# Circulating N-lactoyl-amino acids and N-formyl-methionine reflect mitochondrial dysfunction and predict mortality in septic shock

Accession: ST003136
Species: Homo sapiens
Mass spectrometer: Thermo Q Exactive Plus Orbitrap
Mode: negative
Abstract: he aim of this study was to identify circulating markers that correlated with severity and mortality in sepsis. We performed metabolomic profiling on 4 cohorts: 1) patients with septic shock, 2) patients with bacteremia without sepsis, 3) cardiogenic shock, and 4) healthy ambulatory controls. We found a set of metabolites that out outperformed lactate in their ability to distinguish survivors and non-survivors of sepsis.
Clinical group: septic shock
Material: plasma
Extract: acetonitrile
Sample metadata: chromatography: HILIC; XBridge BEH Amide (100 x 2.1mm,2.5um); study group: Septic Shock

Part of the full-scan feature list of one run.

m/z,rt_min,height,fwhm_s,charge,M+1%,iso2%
341.109,5.87,3.4e5,5,-,-,-
141.934,5.87,3.2e5,16,-,-,-
74.025,5.87,3.1e5,5,-,-,-
362.981,5.87,2.5e5,11,-,-,-
914.985,5.87,2.2e5,7,-,-,-
386.777,5.87,2.2e5,11,-,-,-
691.193,5.87,1.3e5,7,-,-,-
455.014,5.89,7.8e5,33,-,-,-
79.451,5.89,3.2e5,11,-,-,-
171.028,5.89,2.8e5,34,-,-,-
121.030,5.89,1.5e5,17,-,-,-
495.056,5.91,9.1e5,6,-,-,-
210.050,5.91,8.7e5,5,-,-,-
128.035,5.91,8.6e5,6,-,-,-
801.086,5.91,6.0e5,6,-,-,-
577.059,5.91,5.6e5,5,-,-,-
140.108,5.91,3.8e5,32,-,-,-
883.089,5.91,3.5e5,5,-,-,-
140.993,5.93,7.9e5,11,-,-,-
412.992,5.93,1.7e5,7,-,-,-
318.069,5.94,6.3e5,7,-,-,-
258.047,5.94,4.5e5,9,-,-,-
400.071,5.94,4.1e5,3,-,-,-
340.051,5.94,3.7e5,11,-,-,-
141.063,5.94,2.9e5,32,-,-,-
838.544,5.94,2.1e5,16,-,-,-
116.072,5.94,1.7e5,15,-,-,-
781.004,5.94,1.6e5,9,-,-,-
599.064,5.96,5.3e5,6,-,-,-
268.042,5.98,7.5e5,5,-,-,-
517.061,5.98,5.7e5,7,-,-,-
432.048,5.98,4.7e5,6,-,-,-
514.050,5.98,2.9e5,7,-,-,-
211.030,5.98,2.5e5,6,-,-,-
596.053,5.98,2.2e5,5,-,-,-
920.546,5.98,2.0e5,11,-,-,-
114.020,5.98,1.6e5,9,-,-,-
71.014,5.98,1.3e5,10,-,-,-
295.052,6.00,5.9e5,7,-,-,-
377.055,6.00,4.8e5,6,-,-,-
141.935,6.02,3.5e5,14,-,-,-
459.059,6.02,3.1e5,5,-,-,-
172.033,6.02,2.3e5,6,-,-,-
255.233,6.02,1.4e5,6,-,-,-
95.025,6.04,2.1e5,9,-,-,-
357.042,6.04,2.0e5,7,-,-,-
494.995,6.04,1.8e5,15,-,-,-
141.050,6.04,1.7e5,9,-,-,-
118.041,6.04,1.4e5,11,-,-,-
275.039,6.06,8.9e5,6,-,-,-
319.052,6.06,6.7e5,5,-,-,-
113.024,6.06,1.8e5,14,-,-,-
247.985,6.06,1.2e5,6,-,-,-
141.071,6.08,8.4e5,6,-,-,-
81.991,6.08,4.5e5,17,-,-,-
132.030,6.08,1.5e5,9,-,-,-
131.035,6.08,1.4e5,20,-,-,-
174.088,6.10,9.0e5,5,-,-,-
228.049,6.10,8.2e5,3,-,-,-
131.083,6.10,8.2e5,5,-,-,-
332.034,6.10,7.0e5,6,-,-,-
338.095,6.10,5.9e5,5,-,-,-
179.038,6.10,4.6e5,13,-,-,-
647.972,6.12,3.5e5,18,-,-,-
420.098,6.12,3.5e5,5,-,-,-
328.000,6.12,1.8e5,18,-,-,-
774.940,6.12,1.6e5,7,-,-,-
94.981,6.12,1.5e5,14,-,-,-
450.980,6.14,7.5e5,23,-,-,-
223.006,6.14,3.7e5,18,-,-,-
128.005,6.14,2.7e5,14,-,-,-
371.015,6.14,2.7e5,13,-,-,-
886.467,6.14,2.5e5,8,-,-,-
770.977,6.14,1.9e5,15,-,-,-
565.969,6.14,1.8e5,14,-,-,-
701.023,6.14,1.7e5,9,-,-,-
183.064,6.14,1.5e5,11,-,-,-
329.988,6.14,1.5e5,10,-,-,-
680.958,6.15,6.5e5,23,-,-,-
144.025,6.15,5.1e5,34,-,-,-
860.995,6.15,4.9e5,15,-,-,-
305.052,6.15,3.5e5,14,-,-,-
897.508,6.15,2.6e5,33,-,-,-
710.982,6.15,2.1e5,7,-,-,-
82.114,6.15,2.1e5,8,-,-,-
873.985,6.17,5.4e5,11,2,60,-
639.956,6.17,3.7e5,15,-,-,-
222.910,6.17,3.0e5,10,-,-,-
126.006,6.17,2.5e5,22,-,-,-
386.775,6.17,2.1e5,8,-,-,-
504.971,6.17,2.0e5,13,-,-,-
442.993,6.17,1.9e5,9,-,-,-
70.340,6.19,9.4e5,11,-,-,-
832.984,6.19,8.7e5,8,-,-,-
594.990,6.19,7.3e5,11,-,-,-
862.003,6.19,6.7e5,7,2,55,-
534.016,6.19,6.0e5,11,-,-,-
575.495,6.19,4.6e5,10,-,-,-
669.479,6.19,4.4e5,10,-,-,-
914.985,6.19,4.4e5,10,2,63,-
79.451,6.19,4.3e5,7,-,-,-
780.503,6.19,3.8e5,8,2,55,-
944.005,6.19,3.8e5,9,-,-,-
553.989,6.19,3.5e5,20,-,-,-
673.028,6.19,3.4e5,9,-,-,-
155.033,6.19,3.3e5,36,-,-,-
73.002,6.19,3.3e5,11,-,-,-
884.957,6.19,3.3e5,26,-,-,-
616.019,6.19,3.2e5,31,-,-,-
821.504,6.19,3.2e5,9,-,-,-
966.958,6.19,2.8e5,18,1,97,-
183.014,6.19,2.7e5,34,-,-,-
903.506,6.19,2.3e5,6,-,-,-
845.967,6.19,2.1e5,7,-,-,-
802.954,6.19,1.9e5,14,-,-,-
809.524,6.19,1.8e5,15,-,-,-
404.004,6.19,1.6e5,8,-,-,-
586.974,6.21,7.9e5,17,2,38,-
533.992,6.21,6.9e5,10,-,-,-
698.500,6.21,5.4e5,8,2,63,-
721.959,6.21,5.2e5,14,2,44,-
537.017,6.21,4.8e5,33,-,-,-
688.973,6.21,4.5e5,11,-,-,-
885.965,6.21,4.4e5,11,-,-,-
838.042,6.21,4.3e5,28,-,-,-
628.478,6.21,3.5e5,11,-,-,-
635.991,6.21,3.5e5,17,-,-,-
553.013,6.21,3.4e5,10,-,-,-
645.015,6.21,2.7e5,8,-,-,-
891.024,6.23,4.3e5,6,-,-,-
113.993,6.23,3.5e5,10,-,-,-
729.975,6.23,3.5e5,7,-,-,-
833.485,6.23,3.2e5,11,-,-,-
108.007,6.23,2.6e5,11,-,-,-
920.546,6.23,2.6e5,10,-,-,-
676.992,6.23,2.3e5,16,-,-,-
91.030,6.23,2.0e5,20,-,-,-
727.522,6.23,1.9e5,10,-,-,-
897.946,6.23,1.8e5,15,-,-,-
691.193,6.23,1.4e5,7,-,-,-
657.498,6.25,8.1e5,9,-,-,-
778.992,6.25,7.5e5,14,-,-,-
545.973,6.25,4.9e5,11,-,-,-
751.482,6.25,4.8e5,11,-,-,-
659.002,6.25,4.2e5,8,-,-,-
347.020,6.25,4.0e5,25,-,-,-
106.986,6.25,3.5e5,37,-,-,-
606.971,6.25,3.3e5,18,-,-,-
804.464,6.25,2.6e5,13,-,-,-
292.011,6.25,1.9e5,14,-,-,-
101.011,6.25,1.5e5,10,-,-,-
119.017,6.27,9.4e5,7,-,-,-
532.983,6.27,9.3e5,24,-,-,-
598.955,6.27,4.4e5,10,-,-,-
401.130,6.27,3.4e5,5,-,-,-
221.067,6.27,1.6e5,14,-,-,-
125.024,6.29,7.4e5,5,-,-,-
368.976,6.29,6.6e5,6,-,-,-
85.005,6.29,6.2e5,9,-,-,-
286.974,6.29,5.9e5,7,-,-,-
118.051,6.29,5.4e5,3,-,-,-
117.017,6.29,4.3e5,8,-,-,-
113.024,6.29,4.1e5,5,-,-,-
164.978,6.29,3.2e5,14,-,-,-
516.951,6.29,2.5e5,7,-,-,-
71.014,6.29,2.3e5,8,-,-,-
96.009,6.29,1.7e5,27,-,-,-
97.030,6.29,1.7e5,5,-,-,-
114.020,6.29,1.6e5,24,-,-,-
581.044,6.31,8.4e5,6,-,-,-
261.059,6.31,8.4e5,5,-,-,-
101.025,6.31,5.0e5,15,-,-,-
174.088,6.31,4.0e5,6,-,-,-
347.003,6.31,3.2e5,8,-,-,-
343.062,6.31,3.1e5,5,-,-,-
131.083,6.31,2.6e5,6,-,-,-
663.047,6.31,2.2e5,6,-,-,-
128.035,6.31,2.0e5,11,-,-,-
341.109,6.31,1.9e5,6,-,-,-
367.105,6.31,1.7e5,3,-,-,-
131.035,6.31,1.7e5,14,-,-,-
143.035,6.31,1.6e5,5,-,-,-
177.040,6.31,1.4e5,5,-,-,-
168.078,6.31,1.4e5,12,-,-,-
113.036,6.31,1.3e5,14,-,-,-
167.044,6.31,9.4e4,3,-,-,-
283.264,6.31,9.0e4,23,-,-,-
124.040,6.31,8.1e4,11,-,-,-
343.125,6.33,9.0e5,8,-,-,-
693.059,6.33,6.5e5,5,1,62,30
132.030,6.33,5.3e5,6,-,-,-
122.025,6.33,4.1e5,6,-,-,-
395.056,6.33,3.6e5,5,-,-,-
431.023,6.33,3.1e5,6,1,18,-
201.025,6.33,2.3e5,6,-,-,-
78.265,6.33,2.2e5,5,-,-,-
111.009,6.33,2.0e5,8,-,-,-
621.036,6.33,1.9e5,6,1,32,-
539.033,6.33,1.9e5,7,-,-,-
293.176,6.33,1.6e5,6,-,-,-
